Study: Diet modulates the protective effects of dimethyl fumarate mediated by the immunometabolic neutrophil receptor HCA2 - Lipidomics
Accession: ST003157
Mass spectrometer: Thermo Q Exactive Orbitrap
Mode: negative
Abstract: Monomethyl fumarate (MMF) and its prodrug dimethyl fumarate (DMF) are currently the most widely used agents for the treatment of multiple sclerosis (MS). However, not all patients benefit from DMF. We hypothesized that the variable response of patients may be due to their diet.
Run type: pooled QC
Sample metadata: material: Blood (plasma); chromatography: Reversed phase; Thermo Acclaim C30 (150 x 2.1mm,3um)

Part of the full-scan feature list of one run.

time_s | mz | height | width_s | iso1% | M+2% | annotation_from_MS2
263 | 582.380 | 9.7e5 | 10 | 30 | 6 | LPC 19:0, C27H56NO7P [M+HCOO]-
263 | 522.358 | 6.9e5 | 10 | 31 | 5 | C26H53NO7P-
281 | 655.424 | 1.2e6 | 8 | 43 | 10 |
291 | 596.396 | 7.0e5 | 10 | 33 | 6 | LPC 20:0, C28H58NO7P [M+HCOO]-
300 | 550.282 | 1.4e6 | 11 | 29 | 4 |
302 | 465.304 | 5.8e7 | 9 | 32 | 3 |
302 | 533.292 | 4.1e6 | 9 | 31 | 5 |
302 | 953.599 | 2.4e6 | 6 | 60 | 28 |
302 | 601.280 | 1.6e6 | 9 | 41 | 9 |
302 | 669.267 | 1.2e6 | 9 | 33 | 10 |
302 | 1021.587 | 1.1e6 | 6 | 56 | 26 |
302 | 737.255 | 1.0e6 | 9 | 32 | 8 |
302 | 523.263 | 9.1e5 | 11 | 26 | 37 |
302 | 1089.573 | 8.5e5 | 6 | 69 | 26 |
302 | 1157.561 | 6.9e5 | 8 | 52 | 30 |
302 | 931.617 | 6.2e5 | 6 | 66 | - |
313 | 915.602 | 2.3e6 | 8 | 61 | 20 |
313 | 961.608 | 6.6e5 | 8 | 67 | 19 |
315 | 951.578 | 6.3e5 | 8 | 62 | 50 |
319 | 479.321 | 1.2e6 | 9 | 31 | 4 |
343 | 605.407 | 1.8e6 | 10 | 35 | 10 | C35H57O8-
343 | 493.336 | 9.2e5 | 10 | 44 | - |
344 | 691.504 | 1.7e6 | 11 | 41 | 10 | SM 30:1;O2, C35H71N2O6P [M+HCOO]-
344 | 631.483 | 1.1e6 | 11 | 32 | 8 | C34H68N2O6P-
344 | 940.483 | 1.0e6 | 12 | 45 | 22 |
344 | 762.536 | 7.5e5 | 11 | 47 | 11 |
346 | 736.520 | 2.3e7 | 10 | 47 | 13 |
346 | 804.507 | 2.6e6 | 12 | 53 | 16 |
346 | 872.495 | 9.1e5 | 12 | 58 | 18 |
348 | 694.468 | 8.4e5 | 12 | 31 | - | C34H68NO8P [M+HCOO]-
348 | 1008.471 | 6.4e5 | 12 | 45 | 18 |
350 | 409.312 | 1.1e6 | 11 | 30 | - |
352 | 1342.750 | 6.3e5 | 9 | - | - |
376 | 604.463 | 7.0e5 | 9 | 36 | 8 |
391 | 574.452 | 3.6e6 | 9 | 35 | 6 |
402 | 618.479 | 7.2e5 | 8 | 39 | 7 |
416 | 719.535 | 4.4e6 | 12 | 43 | 11 | SM 32:1;O2, C37H75N2O6P [M+HCOO]-
416 | 659.514 | 2.1e6 | 12 | 44 | 11 |
416 | 787.523 | 7.8e5 | 12 | 49 | 18 |
416 | 855.509 | 6.4e5 | 12 | 54 | - |
418 | 822.530 | 1.0e6 | 14 | 50 | - | C44H76NO8P [M+HCOO]-
420 | 764.551 | 4.9e6 | 11 | 53 | 15 |
420 | 832.539 | 7.0e5 | 8 | 51 | 19 |
423 | 1370.779 | 9.6e6 | 10 | 75 | 31 | C65H116N3O27-
423 | 1438.766 | 1.6e6 | 10 | 74 | 30 |
423 | 915.600 | 1.3e6 | 12 | 59 | 22 |
423 | 662.477 | 8.5e5 | 14 | 37 | 10 |
423 | 1191.770 | 7.2e5 | 12 | 86 | 27 |
423 | 1506.753 | 6.9e5 | 10 | 74 | 37 |
423 | 969.610 | 6.6e5 | 9 | 59 | 22 |
425 | 722.498 | 3.0e6 | 14 | 35 | 11 | C36H72NO8P [M+HCOO]-
425 | 898.561 | 2.1e6 | 12 | 54 | 16 | C50H80NO8P [M+HCOO]-
425 | 857.519 | 6.5e5 | 12 | 45 | 16 |
427 | 848.545 | 2.4e6 | 17 | 51 | - | PC 38:7, C46H78NO8P [M+HCOO]-
430 | 745.551 | 7.8e6 | 13 | 45 | 11 | C40H78N2O8P-
430 | 685.529 | 3.0e6 | 13 | 41 | 9 | C38H74N2O6P-
430 | 813.538 | 1.2e6 | 13 | - | - | C41H79N2NaO10P-
430 | 881.524 | 9.9e5 | 13 | 44 | 13 |
432 | 748.514 | 1.7e6 | 15 | 42 | 10 | PC 30:1, C38H74NO8P [M+HCOO]-
436 | 798.530 | 3.3e6 | 15 | 49 | 12 | PC 34:4, C42H76NO8P [M+HCOO]-
443 | 588.467 | 1.9e6 | 9 | 40 | 7 |
445 | 874.561 | 8.0e6 | 12 | 55 | 15 |
445 | 942.549 | 1.2e6 | 12 | 57 | 17 |
445 | 1010.536 | 8.1e5 | 12 | 52 | 16 |
445 | 764.525 | 7.5e5 | 19 | 55 | - |
445 | 814.541 | 6.4e5 | 16 | 50 | - |
445 | 652.456 | 6.4e5 | 15 | 41 | 7 | LPC 24:0, C32H66NO7P [M+HCOO]-
448 | 824.545 | 6.6e6 | 16 | 50 | 14 | C45H79NO10P-
448 | 892.532 | 8.3e5 | 16 | 50 | 17 |
449 | 774.530 | 9.3e6 | 14 | 45 | 12 | PC 32:2, C40H76NO8P [M+HCOO]-
449 | 714.508 | 1.7e6 | 14 | 43 | 11 |
449 | 842.517 | 8.9e5 | 14 | 47 | - | C42H78NNaO12P-
449 | 910.504 | 7.5e5 | 14 | 47 | 13 |
452 | 881.519 | 2.0e6 | 14 | 47 | 16 | PI 38:6, C47H79O13P [M-H]-
452 | 1472.826 | 8.5e5 | 11 | 75 | 41 |
457 | 849.549 | 7.1e5 | 16 | - | - |
459 | 733.551 | 4.1e6 | 13 | 46 | 13 |
459 | 673.529 | 1.8e6 | 13 | 39 | 8 |
459 | 868.532 | 1.7e6 | 20 | 58 | 18 | C44H80NNaO12P-
459 | 936.520 | 1.0e6 | 18 | 56 | 22 |
459 | 1004.507 | 6.9e5 | 19 | 67 | 27 |
462 | 800.545 | 1.7e7 | 20 | 48 | 14 | PC 34:3, C42H78NO8P [M+HCOO]-
462 | 740.524 | 2.3e6 | 20 | 48 | 11 | C41H76NO8P [M-H]-
465 | 850.561 | 3.3e7 | 13 | 53 | 15 | PC 38:6, C46H80NO8P [M+HCOO]-
465 | 918.548 | 3.8e6 | 15 | 55 | 16 |
465 | 790.541 | 2.8e6 | 13 | 46 | 12 |
465 | 986.536 | 2.3e6 | 14 | 49 | 14 |
465 | 1054.523 | 1.3e6 | 12 | 49 | 17 |
465 | 778.569 | 1.2e6 | 13 | 37 | - |
465 | 807.503 | 9.9e5 | 15 | 47 | 14 | PI 32:1, C41H77O13P [M-H]-
465 | 1122.510 | 7.9e5 | 14 | 58 | 18 |
468 | 732.564 | 2.6e6 | 13 | - | - | C40H78NO10-
472 | 857.519 | 4.9e7 | 10 | 51 | 15 |
472 | 925.507 | 4.9e6 | 10 | 51 | 17 |
472 | 993.494 | 2.1e6 | 10 | 50 | 18 |
472 | 1061.481 | 1.5e6 | 10 | 52 | - |
472 | 763.561 | 1.3e6 | 13 | 49 | - |
472 | 1129.469 | 7.2e5 | 10 | 51 | - |
472 | 1717.046 | 6.2e5 | 10 | 59 | - |
475 | 1639.080 | 1.1e6 | 14 | 98 | 52 |
475 | 1707.064 | 6.6e5 | 14 | 100 | 54 |
475 | 1775.051 | 6.3e5 | 10 | 88 | 41 |
478 | 826.561 | 5.3e7 | 15 | 49 | 14 |
478 | 766.540 | 5.7e6 | 15 | 46 | 10 |
478 | 1608.120 | 1.4e6 | 15 | 98 | 54 |
478 | 1676.109 | 1.1e6 | 15 | 94 | 51 |
478 | 1744.094 | 8.3e5 | 15 | 86 | 58 |
481 | 883.535 | 2.1e7 | 13 | 51 | 15 | PI 38:5, C47H81O13P [M-H]-
481 | 894.548 | 4.6e6 | 18 | 49 | 15 |
481 | 962.536 | 2.3e6 | 18 | 57 | 19 |
481 | 900.577 | 2.1e6 | 15 | 53 | 17 | C50H82NO8P [M+HCOO]-
481 | 951.522 | 1.9e6 | 13 | 50 | 16 | C48H81NaO15P-
481 | 812.546 | 1.5e6 | 15 | 48 | - |
481 | 1030.524 | 1.3e6 | 18 | 49 | 15 |
481 | 1665.094 | 7.5e5 | 15 | 115 | 67 |
481 | 1019.510 | 7.4e5 | 15 | 59 | 27 |
481 | 1098.511 | 6.8e5 | 21 | 56 | 17 |
484 | 833.519 | 1.4e7 | 12 | 47 | 14 |
484 | 901.508 | 1.6e6 | 15 | 43 | 13 | C44H79NaO15P-
484 | 762.506 | 6.7e5 | 12 | 42 | - | C43H74NO8P [M-H]-
488 | 716.569 | 7.9e5 | 13 | - | - |
488 | 969.495 | 6.3e5 | 13 | 57 | 23 |
490 | 1474.844 | 2.0e6 | 14 | 84 | 39 |
493 | 859.536 | 5.4e6 | 14 | 50 | 14 |
493 | 820.515 | 4.9e6 | 13 | 53 | 15 | C45H75NO10P-
493 | 838.562 | 7.4e5 | 20 | 52 | - |
493 | 888.502 | 6.7e5 | 13 | 54 | - |
493 | 927.525 | 6.7e5 | 14 | 55 | 14 |
495 | 1173.762 | 1.8e6 | 17 | 83 | - |
495 | 936.521 | 7.4e5 | 10 | 52 | 18 |
498 | 1175.777 | 7.6e6 | 14 | 74 | 32 | C73H107O12-
498 | 788.546 | 3.6e6 | 17 | 45 | - | PC 33:2, C41H78NO8P [M+HCOO]-
498 | 802.553 | 1.4e6 | 17 | 21 | - |
498 | 738.509 | 8.5e5 | 14 | 45 | - | C41H74NO8P [M-H]-
498 | 741.528 | 7.2e5 | 14 | - | - |
498 | 1221.782 | 7.0e5 | 14 | 83 | 37 |
501 | 846.530 | 1.2e6 | 14 | 45 | - |
501 | 1054.524 | 1.1e6 | 25 | 50 | 23 |
501 | 849.614 | 7.2e5 | 15 | - | - |
504 | 1792.094 | 1.1e6 | 16 | 90 | 60 |
507 | 850.561 | 1.8e8 | 16 | 52 | 16 | PC 38:6, C46H80NO8P [M+HCOO]-
507 | 747.566 | 7.7e7 | 16 | 46 | 12 |
507 | 687.545 | 2.7e7 | 16 | 44 | 10 |
507 | 790.539 | 1.7e7 | 16 | 50 | 13 | C45H78NO8P [M-H]-
507 | 1553.126 | 8.1e6 | 12 | 94 | 52 |
507 | 1656.121 | 8.1e6 | 12 | 104 | 57 |
507 | 918.549 | 6.7e6 | 19 | 56 | 17 | C48H82NNaO12P-
507 | 828.564 | 6.6e6 | 15 | 44 | 13 |
507 | 815.555 | 3.3e6 | 16 | - | - |
507 | 1621.113 | 2.8e6 | 12 | 93 | 56 |
507 | 1724.108 | 2.6e6 | 16 | 107 | 57 |
507 | 864.576 | 1.9e6 | 16 | 57 | 19 | C48H83NO10P-
507 | 1450.132 | 1.8e6 | 12 | 98 | - |
507 | 814.561 | 1.6e6 | 19 | - | - |
507 | 2427.667 | 1.4e6 | 12 | 72 | 48 |
507 | 714.553 | 1.4e6 | 13 | 36 | - | C40H77NO9 [M-H]-
507 | 2461.669 | 1.2e6 | 12 | 138 | - |
507 | 1689.100 | 1.1e6 | 16 | 89 | 53 |
507 | 840.533 | 9.5e5 | 16 | 58 | 36 |
507 | 761.585 | 7.2e5 | 12 | 42 | - |
507 | 760.557 | 7.1e5 | 13 | - | - |
507 | 2529.652 | 6.4e5 | 12 | 144 | - |
507 | 2494.653 | 6.4e5 | 12 | 107 | 86 |
510 | 986.536 | 1.9e6 | 22 | 55 | 27 |
513 | 876.577 | 2.9e7 | 16 | 56 | 18 | PC 40:7, C48H82NO8P [M+HCOO]-
513 | 750.530 | 7.5e6 | 16 | 46 | 11 | C38H76NO8P [M+HCOO]-
513 | 816.556 | 3.1e6 | 23 | 42 | 9 |
513 | 1682.136 | 1.6e6 | 16 | 103 | 56 |
513 | 690.509 | 1.4e6 | 19 | 46 | 12 |
513 | 1579.144 | 8.5e5 | 13 | 77 | 55 |
513 | 1751.124 | 7.7e5 | 13 | 44 | - |
517 | 796.514 | 7.4e6 | 14 | 45 | 13 |
517 | 944.564 | 1.7e6 | 16 | 64 | 18 | C50H84NNaO12P-
517 | 1012.552 | 6.8e5 | 14 | 49 | - |
520 | 782.639 | 3.4e7 | 13 | 48 | 12 |
520 | 722.617 | 8.4e6 | 13 | 42 | 11 |
520 | 753.542 | 3.9e6 | 16 | 41 | 10 |
520 | 850.622 | 2.9e6 | 13 | 50 | - |
520 | 1398.811 | 1.8e6 | 13 | 74 | 38 |
520 | 781.633 | 1.4e6 | 13 | - | - |
520 | 918.614 | 1.0e6 | 13 | - | - |
520 | 836.582 | 1.0e6 | 12 | 54 | - |
520 | 885.548 | 8.6e5 | 19 | 45 | - |
523 | 822.530 | 5.9e6 | 12 | 54 | 16 |
523 | 871.534 | 3.0e6 | 12 | 50 | - | PI 37:4, C46H81O13P [M-H]-
523 | 844.533 | 2.1e6 | 12 | - | - |
523 | 1508.089 | 6.2e5 | 19 | - | - |
526 | 776.545 | 3.7e7 | 16 | 45 | 12 |
526 | 716.524 | 6.7e6 | 16 | 41 | 9 |
526 | 773.581 | 2.1e6 | 16 | 48 | 10 | SM 36:2;O2, C41H81N2O6P [M+HCOO]-
526 | 1564.198 | 1.2e6 | 13 | 69 | 53 |
526 | 1626.097 | 1.1e6 | 16 | 107 | - |
526 | 713.560 | 7.6e5 | 13 | - | - |
526 | 902.592 | 7.0e5 | 23 | 58 | - |
529 | 762.508 | 8.1e6 | 13 | 44 | 13 | PE 38:6, C43H74NO8P [M-H]-
529 | 2389.671 | 4.8e6 | 14 | 140 | 99 |
529 | 1676.108 | 4.6e6 | 17 | 95 | 53 |
529 | 840.576 | 4.4e6 | 17 | 43 | - |
529 | 1558.104 | 3.9e6 | 13 | 92 | - |
529 | 2457.657 | 1.7e6 | 23 | 127 | 110 |
529 | 962.536 | 1.4e6 | 17 | 51 | 25 |
529 | 1744.095 | 8.9e5 | 17 | 109 | 53 |
529 | 2526.646 | 8.3e5 | 17 | 60 | - |
529 | 2339.656 | 8.3e5 | 13 | - | - |
529 | 1632.112 | 6.7e5 | 17 | 102 | - |
533 | 826.561 | 3.8e8 | 17 | 50 | 14 |
533 | 766.539 | 4.5e7 | 17 | 47 | 12 |
533 | 740.547 | 4.4e7 | 17 | 44 | - |
533 | 1608.120 | 2.9e7 | 17 | 99 | 53 |
533 | 894.548 | 7.5e6 | 17 | 53 | 17 |
533 | 1522.107 | 4.3e6 | 14 | 72 | - |
533 | 772.514 | 3.0e6 | 14 | 51 | 9 |
533 | 2415.689 | 1.8e6 | 14 | 146 | - |
533 | 816.532 | 1.5e6 | 14 | 39 | 41 |
536 | 1634.134 | 9.6e6 | 14 | 99 | 57 |
536 | 792.556 | 7.2e6 | 14 | 52 | 14 |
536 | 698.558 | 3.4e6 | 14 | 48 | - | C40H76NO8-
536 | 920.564 | 2.6e6 | 14 | 58 | - |
536 | 739.540 | 2.5e6 | 14 | - | - |
536 | 1702.124 | 1.9e6 | 11 | 92 | 53 |
536 | 788.524 | 1.7e6 | 14 | 56 | - | PE 40:7, C45H76NO8P [M-H]-
536 | 1549.125 | 7.3e5 | 17 | - | - |
536 | 2483.674 | 7.3e5 | 11 | - | - |
540 | 852.576 | 9.2e7 | 17 | 53 | 14 | PC 38:5, C46H82NO8P [M+HCOO]-
540 | 1660.152 | 1.9e6 | 10 | 107 | - |
540 | 1652.110 | 1.8e6 | 16 | 75 | - |
540 | 1679.122 | 1.4e6 | 20 | - | - |
540 | 866.590 | 1.1e6 | 17 | 47 | - | C48H85NO10P-
540 | 864.576 | 8.8e5 | 13 | - | - |
540 | 2435.667 | 6.4e5 | 24 | 95 | - |
543 | 1611.134 | 7.9e6 | 23 | - | - |
543 | 1584.120 | 7.6e6 | 13 | 92 | - |
543 | 2341.672 | 1.7e6 | 17 | 165 | - |
543 | 849.612 | 1.2e6 | 13 | - | - |
546 | 802.561 | 5.4e8 | 17 | 48 | 13 |
546 | 742.540 | 7.9e7 | 17 | 45 | 11 |
546 | 1560.121 | 6.6e7 | 13 | 96 | 48 |
546 | 2317.673 | 1.2e7 | 13 | 145 | 105 |
546 | 870.548 | 7.8e6 | 24 | 52 | 15 |
546 | 804.521 | 5.4e6 | 20 | 54 | - |
546 | 859.534 | 5.2e6 | 17 | 45 | - | PI 36:3, C45H81O13P [M-H]-
546 | 816.576 | 5.0e6 | 17 | 53 | 13 | PC 34:2, C42H80NO8P [M+CH3COO]-
546 | 1628.107 | 4.7e6 | 17 | 105 | 51 |
546 | 798.530 | 4.1e6 | 17 | 49 | - |
546 | 2385.660 | 1.8e6 | 17 | 129 | - |
546 | 792.528 | 1.6e6 | 14 | 51 | 52 |
546 | 749.581 | 1.1e6 | 14 | - | - | SM 34:0;O2, C39H81N2O6P [M+HCOO]-
546 | 743.488 | 1.1e6 | 17 | - | - | C40H73O10P [M-H]-
546 | 846.586 | 8.2e5 | 17 | 40 | - |
546 | 1550.091 | 7.2e5 | 10 | 76 | - |
549 | 830.534 | 4.6e6 | 10 | 58 | - |
549 | 885.549 | 2.1e6 | 17 | - | - | PI 38:4, C47H83O13P [M-H]-
549 | 802.461 | 1.2e6 | 17 | - | - |
549 | 688.492 | 8.5e5 | 14 | - | - |
553 | 738.509 | 2.1e7 | 12 | 46 | 11 | PE 36:4, C41H74NO8P [M-H]-
553 | 1586.135 | 1.4e7 | 17 | 100 | 49 |
553 | 767.559 | 9.8e6 | 12 | - | - |
553 | 822.529 | 4.0e6 | 15 | 46 | 16 |
553 | 909.550 | 3.1e6 | 15 | 51 | - | PI 40:6, C49H83O13P [M-H]-
553 | 2369.698 | 1.6e6 | 31 | 131 | 86 |
553 | 2411.675 | 8.7e5 | 18 | 150 | - |
553 | 806.495 | 6.9e5 | 15 | 55 | - |
557 | 828.577 | 1.2e8 | 21 | 50 | 14 |
557 | 768.556 | 1.4e7 | 18 | 45 | 12 | C43H80NO8P [M-H]-
557 | 1612.146 | 4.3e6 | 28 | 101 | 51 |
557 | 1654.125 | 3.1e6 | 19 | 85 | 51 |
557 | 2437.689 | 8.3e5 | 19 | 109 | 86 |
557 | 1522.085 | 7.2e5 | 15 | 87 | 41 |
557 | 1696.096 | 6.5e5 | 28 | 97 | 39 |
561 | 896.564 | 4.6e6 | 22 | 53 | 16 |
561 | 1680.140 | 1.5e6 | 15 | 80 | 44 |
561 | 1722.112 | 1.0e6 | 15 | 94 | 54 |
561 | 554.515 | 8.1e5 | 15 | - | - |
564 | 764.524 | 8.0e6 | 18 | 49 | - | PE 38:5, C43H76NO8P [M-H]-
564 | 835.534 | 6.1e6 | 18 | 46 | 13 | PI 34:1, C43H81O13P [M-H]-
564 | 964.551 | 1.6e6 | 18 | 50 | - |
564 | 864.577 | 1.4e6 | 21 | - | - | C48H83NO10P-
564 | 938.537 | 1.4e6 | 22 | 51 | - |
564 | 1032.539 | 7.5e5 | 14 | 48 | - |
564 | 761.583 | 6.7e5 | 14 | 42 | - |
564 | 832.512 | 6.6e5 | 14 | - | - | C44H76NNaO10P-
568 | 780.520 | 3.2e6 | 17 | 47 | - |
568 | 1623.150 | 8.8e5 | 10 | 90 | 46 |
571 | 714.509 | 6.4e6 | 17 | 46 | 10 | PE 34:2, C39H74NO8P [M-H]-
571 | 1550.209 | 5.3e6 | 10 | 88 | 41 |
571 | 865.592 | 4.4e6 | 14 | 63 | 20 |
571 | 1555.165 | 2.1e6 | 13 | 102 | - |
571 | 1618.196 | 1.9e6 | 10 | 92 | - |
571 | 806.533 | 1.5e6 | 34 | 48 | - |
571 | 933.580 | 1.2e6 | 13 | - | - |
571 | 1649.168 | 9.7e5 | 21 | 74 | 44 |
571 | 787.577 | 6.6e5 | 14 | - | - |
571 | 1686.184 | 6.4e5 | 10 | 76 | 69 |
574 | 797.605 | 1.3e8 | 14 | 46 | 13 |
574 | 852.577 | 6.5e7 | 18 | 53 | - | PC 38:5, C46H82NO8P [M+HCOO]-
574 | 737.584 | 1.9e7 | 14 | 43 | 12 |
574 | 796.599 | 7.7e6 | 14 | - | - |
574 | 792.556 | 5.9e6 | 18 | 51 | - | C45H80NO8P [M-H]-
574 | 1605.181 | 3.5e6 | 14 | 99 | 58 |
574 | 1581.181 | 3.2e6 | 14 | 86 | 42 |
574 | 836.582 | 2.1e6 | 18 | 56 | 18 |
574 | 920.564 | 1.9e6 | 24 | 59 | - | C48H84NNaO12P-
574 | 811.620 | 1.4e6 | 14 | 38 | - |
574 | 1673.163 | 1.2e6 | 14 | 76 | 62 |
574 | 736.578 | 1.1e6 | 14 | - | - |
574 | 1660.154 | 1.1e6 | 14 | 93 | 72 |
574 | 2390.752 | 9.4e5 | 11 | 138 | - |
578 | 885.551 | 2.8e8 | 15 | 52 | 16 |
578 | 1638.155 | 8.3e6 | 15 | 90 | 45 |
578 | 1772.106 | 6.5e6 | 15 | 106 | 64 |
578 | 1669.127 | 5.0e6 | 15 | 101 | 49 |
578 | 1693.127 | 3.9e6 | 15 | 105 | 69 |
578 | 790.562 | 3.1e6 | 18 | 42 | - |
578 | 1706.144 | 1.9e6 | 15 | 67 | 39 |
578 | 1794.087 | 1.6e6 | 11 | 96 | 59 |
578 | 1636.153 | 1.4e6 | 18 | 153 | - |
578 | 1737.114 | 1.1e6 | 21 | 100 | 42 |
578 | 862.597 | 1.1e6 | 18 | 53 | - |
578 | 2524.701 | 1.1e6 | 15 | 109 | 96 |
578 | 2547.684 | 9.7e5 | 11 | 62 | 29 |
578 | 1761.115 | 9.3e5 | 15 | 81 | 57 |
578 | 2445.723 | 8.4e5 | 15 | 137 | - |
578 | 2421.724 | 8.4e5 | 15 | 132 | 91 |
578 | 1643.108 | 7.2e5 | 18 | 124 | 50 |
582 | 953.538 | 6.9e6 | 18 | 56 | 16 |
582 | 746.514 | 5.1e6 | 15 | 46 | - |
582 | 740.524 | 3.9e6 | 15 | 42 | - | PE 36:3, C41H76NO8P [M-H]-
582 | 1021.525 | 1.3e6 | 17 | 58 | 17 |
582 | 1719.147 | 7.5e5 | 15 | 108 | 63 |
585 | 854.590 | 1.7e7 | 31 | - | - | PC 38:4, C46H84NO8P [M+HCOO]-
585 | 878.593 | 1.1e7 | 17 | 54 | 17 | PC 40:6, C48H84NO8P [M+HCOO]-
585 | 810.567 | 4.3e6 | 17 | 49 | - |
585 | 946.581 | 7.6e5 | 21 | 60 | - |
585 | 756.519 | 6.5e5 | 13 | 50 | - |
589 | 772.531 | 1.2e6 | 13 | 54 | - |
591 | 861.552 | 2.5e7 | 16 | 50 | 14 |
591 | 840.578 | 7.3e6 | 16 | 53 | - | PC 37:4, C45H82NO8P [M+HCOO]-
591 | 851.631 | 4.1e6 | 16 | 48 | 13 |
591 | 780.556 | 6.9e5 | 16 | 49 | - |
595 | 929.540 | 2.3e6 | 16 | 50 | 17 |
595 | 810.531 | 1.1e6 | 16 | 53 | - |
595 | 997.527 | 9.7e5 | 13 | 49 | - |
595 | 908.565 | 6.9e5 | 16 | 50 | - |
599 | 709.554 | 5.5e6 | 13 | 44 | 10 |
599 | 764.526 | 2.6e6 | 16 | 49 | 17 | PE 38:5, C43H76NO8P [M-H]-
599 | 777.542 | 8.3e5 | 13 | - | - |
601 | 848.547 | 1.2e6 | 16 | 52 | - |
608 | 812.583 | 1.2e7 | 17 | 51 | 13 |
608 | 884.565 | 1.6e6 | 17 | - | - | C45H84NNaO12P-
608 | 786.567 | 1.6e6 | 16 | 44 | - | C43H81NO9P-
608 | 752.561 | 1.5e6 | 17 | 42 | 13 |
608 | 880.570 | 1.1e6 | 13 | 58 | 16 |
608 | 952.552 | 8.2e5 | 17 | 54 | - |
608 | 790.540 | 7.2e5 | 13 | 52 | - |
608 | 948.556 | 6.7e5 | 13 | 50 | - |
611 | 816.578 | 1.5e7 | 17 | 51 | - | PC 35:2, C43H82NO8P [M+HCOO]-
611 | 838.598 | 1.0e7 | 17 | 53 | 13 |
611 | 722.514 | 6.4e6 | 14 | 45 | 11 | C41H74NO7P [M-H]-
611 | 842.592 | 2.0e6 | 17 | 46 | - | PC 37:3, C45H84NO8P [M+HCOO]-
611 | 756.556 | 1.8e6 | 17 | 47 | - | C42H80NO8P [M-H]-
611 | 906.584 | 1.1e6 | 14 | 53 | - |
611 | 790.502 | 8.4e5 | 14 | 37 | - | C42H74NNaO9P-
611 | 806.536 | 8.1e5 | 14 | 47 | - |
615 | 828.578 | 4.4e7 | 17 | 51 | - |
615 | 473.400 | 2.7e7 | 14 | 33 | 6 |
615 | 768.556 | 4.9e6 | 17 | 47 | - | C43H80NO8P [M-H]-
615 | 896.564 | 4.4e6 | 14 | 49 | 17 |
615 | 519.406 | 2.2e6 | 14 | - | - |
615 | 964.552 | 2.2e6 | 14 | 55 | 17 |
615 | 922.581 | 1.6e6 | 20 | 56 | 14 |
615 | 1032.540 | 1.1e6 | 17 | 52 | 18 |
615 | 1680.142 | 7.7e5 | 24 | - | - |
615 | 990.568 | 6.7e5 | 43 | 62 | 23 |
618 | 855.596 | 8.2e6 | 28 | 29 | 6 |
618 | 748.530 | 2.0e6 | 17 | 47 | - |
618 | 1662.170 | 1.5e6 | 14 | 104 | 69 |
618 | 794.571 | 1.3e6 | 21 | 46 | - |
618 | 774.531 | 1.1e6 | 21 | 49 | - |
622 | 878.593 | 8.4e7 | 17 | 55 | 18 | PC 40:6, C48H84NO8P [M+HCOO]-
622 | 946.580 | 7.1e6 | 14 | 55 | 17 | C50H86NNaO12P-
622 | 818.573 | 5.8e6 | 10 | - | - |
622 | 1014.568 | 2.3e6 | 14 | 60 | 18 |
622 | 904.608 | 1.2e6 | 18 | 56 | - |
622 | 1082.555 | 9.1e5 | 14 | 65 | - |
622 | 892.608 | 9.0e5 | 17 | 48 | - | C50H87NO10P-
622 | 1688.186 | 8.3e5 | 14 | 97 | - |
622 | 820.578 | 8.2e5 | 14 | - | - |
622 | 868.565 | 6.5e5 | 14 | 59 | 43 |
625 | 775.598 | 7.9e6 | 14 | 45 | 13 | SM 36:1;O2, C41H83N2O6P [M+HCOO]-
625 | 887.566 | 6.7e6 | 14 | 53 | 18 | PI 38:3, C47H85O13P [M-H]-
625 | 788.582 | 2.8e6 | 18 | 48 | 13 |
625 | 911.567 | 2.7e6 | 14 | 54 | 17 | PI 40:5, C49H85O13P [M-H]-
625 | 1452.858 | 2.6e6 | 14 | 79 | 37 |
625 | 715.577 | 2.1e6 | 14 | 45 | - |
625 | 582.511 | 1.7e6 | 14 | 38 | - |
625 | 1612.152 | 1.3e6 | 22 | 102 | - |
625 | 536.505 | 8.4e5 | 14 | - | - |
625 | 1681.145 | 7.7e5 | 21 | - | - |
625 | 800.546 | 6.9e5 | 17 | - | - |
629 | 778.562 | 2.7e7 | 18 | 45 | 13 |
